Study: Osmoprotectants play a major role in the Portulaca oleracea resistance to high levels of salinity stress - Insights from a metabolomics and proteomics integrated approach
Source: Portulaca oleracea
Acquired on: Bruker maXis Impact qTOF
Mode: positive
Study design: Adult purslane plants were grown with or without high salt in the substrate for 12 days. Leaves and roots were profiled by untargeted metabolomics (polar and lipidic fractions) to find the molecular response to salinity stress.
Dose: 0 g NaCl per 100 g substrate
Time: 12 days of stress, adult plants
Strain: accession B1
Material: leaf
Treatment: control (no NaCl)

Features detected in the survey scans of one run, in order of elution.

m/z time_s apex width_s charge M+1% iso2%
531.4 5 2.4e3 2 - - -
449.3 5 2.3e3 2 - - -
801.7 5 2.3e3 1 - - -
591.5 5 3.2e3 2 - - -
340.4 5 3.1e3 1 - - -
537.3 5 2.9e3 2 - - -
861.5 5 2.8e3 3 - - -
581.4 5 2.7e3 2 - - -
487.4 5 2.7e3 1 - - -
311.3 5 2.5e3 2 - - -
173.1 5 2.4e3 3 - - -
381.3 5 2.4e3 1 - - -
341.3 5 2.3e3 1 - - -
443.3 5 2.2e3 2 - - -
385.2 5 2.2e3 2 - - -
239.2 5 2.1e3 4 - - -
619.4 5 1.9e3 1 - - -
764.2 5 1.8e3 2 - - -
563.5 5 1.8e3 2 - - -
405.3 5 1.7e3 1 - - -
367.3 5 1.7e3 2 - - -
281.2 5 1.6e3 1 - - -
355.3 5 3.1e3 2 - - -
325.2 5 2.9e3 2 - - -
305.2 5 2.7e3 2 - - -
577.5 5 2.6e3 1 - - -
399.2 5 2.5e3 2 - - -
241.1 5 1.8e3 3 - - -
237.1 5 1.7e3 2 - - -
181.1 5 1.6e3 3 - - -
685.4 5 1.6e3 1 - - -
385.3 5 1.6e3 1 - - -
194.1 5 1.2e3 1 - - -
884.5 6 3.1e3 2 - - -
291.2 6 2.2e3 2 - - -
122.1 6 2.0e3 2 - - -
267.2 6 1.9e3 2 - - -
102.1 6 1.7e3 1 - - -
669.4 6 1.6e3 2 - - -
285.2 6 1.4e3 2 - - -
976.2 6 1.5e3 3 - - -
930.2 6 2.6e3 2 - - -
288.9 6 2.5e3 4 - - -
998.1 6 2.4e3 3 - - -
378.9 6 1.9e3 2 - - -
907.5 6 1.8e3 3 1 82 -
884.8 6 1.6e3 2 - - -
309.2 6 1.1e3 3 - - -
975.5 7 3.1e3 3 1 46 -
874.8 7 2.8e3 3 - - -
197.0 7 2.6e3 4 - - -
738.8 7 2.2e3 3 - - -
276.9 7 1.5e3 3 - - -
175.0 8 2.0e3 3 - - -
220.0 12 1.4e3 4 - - -
177.0 21 1.8e3 18 - - -
119.1 22 1.5e3 7 - - -
103.1 23 2.1e3 36 - - -
220.0 23 1.3e3 3 - - -
149.0 24 2.1e3 34 - - -
218.0 30 2.1e3 24 - - -
119.1 30 1.4e3 4 - - -
119.1 33 1.5e3 3 - - -
177.0 35 1.5e3 4 - - -
160.0 36 1.4e3 3 - - -
105.0 39 1.2e3 2 - - -
218.0 41 1.9e3 9 - - -
177.0 42 2.0e3 4 - - -
83.0 44 2.9e3 6 - - -
175.1 44 2.7e3 2 - - -
373.0 44 1.9e3 4 - - -
375.0 45 2.2e3 2 - - -
136.1 45 1.4e3 2 - - -
86.5 45 1.6e3 5 - - -
870.8 45 1.5e3 3 - - -
193.1 45 2.6e3 2 - - -
374.0 45 2.4e3 3 - - -
496.9 45 2.4e3 4 - - -
487.0 45 2.3e3 3 - - -
470.0 45 2.0e3 3 - - -
764.9 45 2.0e3 4 - - -
95.1 45 1.8e3 5 - - -
629.9 45 1.8e3 2 - - -
724.9 45 1.0e3 1 - - -
75.5 46 3.0e3 5 - - -
582.4 46 2.9e3 4 - - -
658.9 46 2.5e3 3 - - -
755.9 46 2.5e3 3 1 74 -
534.9 46 2.0e3 3 - - -
628.9 46 1.9e3 3 - - -
376.0 46 1.8e3 3 - - -
450.9 46 1.7e3 3 - - -
557.4 46 1.6e3 3 - - -
161.1 46 1.5e3 3 - - -
137.0 46 1.4e3 4 - - -
754.4 46 1.4e3 1 - - -
773.9 46 1.3e3 1 - - -
716.9 46 1.2e3 2 - - -
141.0 46 3.0e3 6 - - -
82.0 46 2.9e3 4 - - -
